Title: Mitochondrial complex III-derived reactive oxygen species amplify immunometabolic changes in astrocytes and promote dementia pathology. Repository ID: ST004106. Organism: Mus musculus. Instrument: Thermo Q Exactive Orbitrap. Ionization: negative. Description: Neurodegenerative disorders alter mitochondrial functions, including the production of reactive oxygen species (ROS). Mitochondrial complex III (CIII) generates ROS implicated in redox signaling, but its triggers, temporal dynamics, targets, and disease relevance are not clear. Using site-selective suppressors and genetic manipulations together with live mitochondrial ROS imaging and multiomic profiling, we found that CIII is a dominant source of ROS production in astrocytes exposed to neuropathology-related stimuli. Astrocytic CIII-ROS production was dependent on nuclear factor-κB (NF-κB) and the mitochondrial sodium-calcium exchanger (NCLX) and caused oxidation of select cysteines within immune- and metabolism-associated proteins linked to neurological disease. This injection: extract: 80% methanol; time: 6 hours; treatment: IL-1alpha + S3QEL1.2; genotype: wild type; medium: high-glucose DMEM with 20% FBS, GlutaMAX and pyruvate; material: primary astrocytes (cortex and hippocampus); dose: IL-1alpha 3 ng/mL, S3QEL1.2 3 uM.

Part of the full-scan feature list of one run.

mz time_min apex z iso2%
98.974 12.50 3.8e6 - -
89.024 12.50 2.7e6 - -
221.066 12.50 1.3e6 - -
334.879 12.50 1.2e6 - -
175.025 12.50 1.1e6 - -
152.996 12.50 7.5e5 - -
174.947 12.52 2.9e6 - -
96.973 12.52 2.0e6 - -
254.913 12.52 8.4e5 - -
122.025 12.52 7.3e5 - -
194.875 12.52 6.9e5 - -
194.958 12.54 2.3e6 - -
96.966 12.54 1.8e6 - -
96.973 12.54 1.4e6 - -
119.035 12.56 2.3e6 - -
127.015 12.62 4.3e5 - -
89.024 12.64 2.7e6 - -
145.014 12.64 1.2e6 - -
356.999 12.64 5.4e5 - -
512.822 12.68 5.1e6 1 4
259.022 12.68 9.9e5 - -
178.972 12.70 5.8e5 - -
78.959 12.72 7.8e6 - -
163.025 12.72 1.5e6 - -
610.799 12.78 8.4e5 1 6
289.115 12.78 7.2e5 1 -
88.004 12.78 6.1e5 - -
145.014 12.80 6.5e6 1 1
196.894 12.80 2.4e6 - -
163.025 12.80 2.2e6 1 -
101.024 12.82 2.2e6 1 -
122.025 12.89 6.4e5 - -
412.882 12.91 1.5e6 - -
96.969 12.93 4.2e7 - -
133.014 12.97 8.2e7 1 -
425.080 12.99 5.7e5 1 7
238.977 13.01 1.9e6 1 -
275.021 13.03 1.7e6 1 -
184.001 13.03 1.2e6 1 -
230.991 13.03 8.1e5 1 -
130.087 13.03 5.8e5 - -
237.980 13.03 5.0e5 - -
133.010 13.05 8.5e5 - -
274.025 13.05 4.4e5 - -
124.040 13.07 1.6e6 - -
133.014 13.09 1.2e8 1 1
71.014 13.09 5.9e5 - -
143.035 13.09 5.6e5 - -
115.004 13.11 8.4e6 1 1
168.991 13.13 5.9e5 - -
723.911 13.17 5.7e5 1 -
182.997 13.17 5.6e5 - -
505.988 13.19 2.1e7 1 3
587.979 13.19 3.1e6 1 16
603.965 13.19 8.4e5 1 5
312.463 13.19 8.1e5 2 -
263.475 13.21 7.6e6 2 -
426.022 13.21 2.5e6 1 3
201.025 13.21 1.1e6 1 14
264.473 13.21 1.0e6 - -
122.025 13.21 6.1e5 - -
625.935 13.21 5.8e5 1 16
281.463 13.21 5.2e5 2 -
293.486 13.24 3.2e6 2 -
119.035 13.24 2.6e6 - -
565.047 13.30 1.9e7 1 5
134.047 13.32 8.4e5 - -
101.024 13.34 7.6e5 - -
112.999 13.34 6.2e5 - -
356.999 13.36 5.9e5 1 -
88.004 13.36 5.5e5 - -
96.969 13.42 1.4e7 - -
402.994 13.42 2.2e6 1 3
176.936 13.48 4.6e6 - -
161.009 13.48 6.3e5 1 -
334.879 13.50 1.1e6 1 3
254.913 13.55 1.5e6 - -
314.905 13.55 9.7e5 - -
412.882 13.55 7.2e5 - -
175.036 13.59 1.5e6 1 -
152.986 13.59 8.3e5 1 4
132.030 13.61 6.0e5 1 -
259.022 13.65 1.4e6 1 2
272.000 13.67 9.0e5 1 5
262.963 13.72 7.2e5 - -
611.144 13.76 5.7e6 1 10
709.121 13.76 6.0e5 1 13
305.068 13.78 4.4e6 2 -
155.002 13.78 1.1e6 - -
184.985 13.86 2.7e7 1 1
370.978 13.86 1.3e7 1 3
284.911 13.86 6.2e5 - -
282.962 13.88 3.5e6 1 3
324.918 13.90 4.8e5 1 10
226.942 13.90 4.5e5 - -
141.017 13.93 1.6e6 - -
219.562 14.01 4.8e5 2 -
334.879 14.12 5.2e5 1 -
216.928 14.14 7.2e5 - -
96.969 14.16 8.1e6 - -
254.913 14.16 1.2e6 - -
353.004 14.16 8.2e5 1 3
78.959 14.21 1.3e6 - -
168.981 14.23 7.9e5 1 4
264.951 14.25 5.5e5 - -
352.968 14.25 5.2e5 1 -
78.959 14.30 2.0e6 - -
244.952 14.30 7.6e5 - -
96.969 14.32 6.7e6 - -
282.953 14.32 7.6e5 1 5
88.988 14.32 5.1e5 - -
334.957 14.34 3.7e6 1 3
166.975 14.36 1.2e7 1 -
78.959 14.36 2.1e6 - -
264.942 14.40 1.9e7 1 4
176.926 14.40 2.8e6 - -
266.900 14.40 6.9e5 - -
119.035 14.42 2.6e6 - -
155.002 14.42 1.1e6 1 -
281.972 14.42 7.0e5 2 -
564.951 14.42 5.7e5 1 16
482.961 14.45 3.6e6 1 4
402.994 14.45 6.6e5 1 4
251.961 14.47 1.2e6 2 -
194.927 14.49 4.2e7 1 9
96.960 14.49 1.6e7 1 9
195.927 14.49 6.9e5 - -
117.019 14.49 6.5e5 - -
216.909 14.53 2.2e6 - -
174.937 14.57 8.7e5 - -
131.082 14.59 7.5e5 - -
96.969 14.61 5.5e6 - -
216.918 14.61 4.3e5 - -
138.971 14.64 5.3e5 - -
194.936 14.66 1.5e6 - -
481.977 14.68 1.5e6 1 3
281.480 14.68 8.4e5 2 -
122.025 14.68 5.8e5 - -
288.987 14.68 4.9e5 1 -
96.969 14.72 5.7e6 - -
129.019 14.79 1.0e6 - -
191.016 14.79 9.8e5 - -
87.009 14.79 7.5e5 - -
191.020 14.83 5.9e7 1 1
294.993 14.83 5.0e5 1 5
111.009 14.85 1.8e6 1 -
122.025 14.85 5.7e5 - -
173.009 14.89 4.0e6 1 1
129.019 14.92 1.6e6 1 -
96.969 14.96 5.4e6 - -
216.928 15.00 7.2e5 - -
314.905 15.00 4.6e5 - -
174.947 15.24 1.1e6 1 4
194.946 15.33 2.2e6 - -
176.936 15.33 8.8e5 - -
216.981 15.33 7.9e5 1 5
141.017 15.35 1.7e6 - -
96.970 15.37 4.8e6 - -
521.983 15.39 1.1e6 1 4
271.473 15.39 5.7e5 2 -
145.098 15.42 1.1e6 - -
254.913 15.42 8.9e5 - -
145.098 15.52 4.8e6 - -
145.098 15.61 1.0e7 - -
146.101 15.73 1.1e6 1 -
306.076 15.73 6.5e5 1 5
145.098 15.76 1.6e7 1 -
579.027 15.78 2.1e6 1 5
265.057 15.80 5.8e5 - -
141.017 15.84 1.7e6 - -
173.104 15.88 9.6e5 - -
96.969 15.99 3.9e6 - -
89.024 15.99 1.7e6 - -
271.081 16.24 7.6e5 - -
173.104 16.26 1.2e7 1 -
131.082 16.26 9.8e5 1 -
96.969 16.28 3.5e6 - -
146.046 16.28 4.6e5 - -
293.063 16.30 5.2e5 1 -
255.107 16.32 6.1e5 1 -
122.025 16.32 5.7e5 - -
155.002 16.36 1.1e6 - -
141.017 16.41 1.8e6 - -
89.024 16.41 1.8e6 - -
122.025 16.62 5.6e5 - -
96.969 16.64 3.3e6 - -
320.062 16.86 7.6e6 1 2
302.052 16.86 2.3e6 1 2
116.928 16.99 1.9e6 - -
96.970 17.01 3.1e6 - -
196.895 17.17 5.4e5 - -
194.906 17.19 2.6e6 - -
96.969 17.28 2.9e6 - -
119.035 17.34 2.5e6 - -
141.017 17.37 2.1e6 - -
122.025 17.48 5.4e5 - -
221.025 17.50 9.7e5 - -
178.973 17.54 7.5e5 - -
